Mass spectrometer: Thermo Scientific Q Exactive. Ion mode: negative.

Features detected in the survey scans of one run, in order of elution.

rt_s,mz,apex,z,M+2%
1085,96.985,7.1e4,-,-
1086,146.095,1.9e5,-,-
1086,256.111,7.2e4,-,-
1086,217.058,5.8e4,-,-
1086,254.961,3.8e4,-,-
1086,369.198,3.8e4,-,-
1087,93.046,8.5e4,-,-
1088,241.086,1.2e5,-,-
1088,175.109,5.9e4,-,-
1088,319.064,4.8e4,-,-
1088,293.176,4.6e4,-,-
1088,155.066,1.1e5,-,-
1088,147.105,5.0e4,-,-
1088,375.067,4.9e4,-,-
1088,347.216,3.8e4,-,-
1089,96.985,7.6e4,-,-
1089,385.016,5.1e4,-,-
1090,96.939,2.9e5,-,-
1091,271.082,2.4e5,-,-
1091,174.101,2.0e5,-,-
1091,131.035,7.8e4,-,-
1091,145.043,2.1e5,-,-
1091,145.155,1.8e5,-,-
1091,173.032,1.3e5,-,-
1091,173.178,1.1e5,-,-
1092,141.071,2.7e5,-,-
1092,95.010,1.0e5,-,-
1092,78.981,7.5e4,-,-
1092,131.131,3.8e4,-,-
1094,141.070,3.0e5,-,-
1094,145.153,1.8e5,-,-
1094,145.042,1.5e5,-,-
1094,95.010,1.2e5,-,-
1094,173.176,1.2e5,-,-
1094,78.981,8.8e4,-,-
1094,96.985,7.5e4,-,-
1094,155.063,4.9e4,-,-
1094,99.038,4.4e4,-,-
1095,97.000,2.9e5,-,-
1096,186.125,2.1e5,-,-
1096,78.937,9.4e4,-,-
1097,145.154,1.5e5,-,-
1097,173.178,9.8e4,-,-
1098,96.985,6.6e4,-,-
1099,140.963,2.7e5,-,-
1099,96.960,1.9e5,-,-
1099,97.000,2.7e5,-,-
1099,89.052,3.7e4,-,-
1100,95.010,1.2e5,-,-
1100,78.981,9.2e4,-,-
1100,154.941,5.2e4,-,-
1100,122.025,4.7e4,-,-
1102,96.939,2.9e5,-,-
1102,141.070,1.2e5,-,-
1102,88.998,4.1e4,-,-
1104,96.939,2.9e5,-,-
1104,78.936,9.2e4,-,-
1104,94.951,1.3e5,-,-
1106,95.010,1.3e5,-,-
1106,78.981,9.0e4,-,-
1107,97.000,2.9e5,-,-
1107,278.001,1.2e5,-,-
1107,94.952,1.2e5,-,-
1107,78.937,8.3e4,-,-
1107,145.043,7.9e4,-,-
1107,154.941,5.8e4,-,-
1108,247.990,5.4e4,-,-
1108,173.033,4.3e4,-,-
1109,96.939,2.9e5,-,-
1114,141.070,1.9e5,-,-
1114,140.964,1.8e5,-,-
1114,313.931,1.8e5,-,-
1114,96.985,7.0e4,-,-
1116,96.939,2.9e5,-,-
1116,96.960,1.9e5,-,-
1119,96.960,1.8e5,-,-
1121,141.071,1.5e5,-,-
1121,95.011,1.1e5,-,-
1121,78.937,8.3e4,-,-
1121,96.985,6.8e4,-,-
1122,96.960,1.9e5,-,-
1122,140.964,1.6e5,-,-
1122,94.951,1.2e5,-,-
1124,141.070,1.4e5,-,-
1124,122.025,4.0e4,-,-
1125,140.964,1.5e5,-,-
1125,154.941,6.2e4,-,-
1126,96.985,7.0e4,-,-
1127,141.070,1.1e5,-,-
1127,95.010,1.3e5,-,-
1127,78.981,8.4e4,-,-
1128,97.000,2.7e5,-,-
1128,96.960,2.0e5,-,-
1128,141.071,1.5e5,-,-
1129,96.985,6.6e4,-,-
1133,94.951,1.0e5,-,-
1135,96.985,6.5e4,-,-
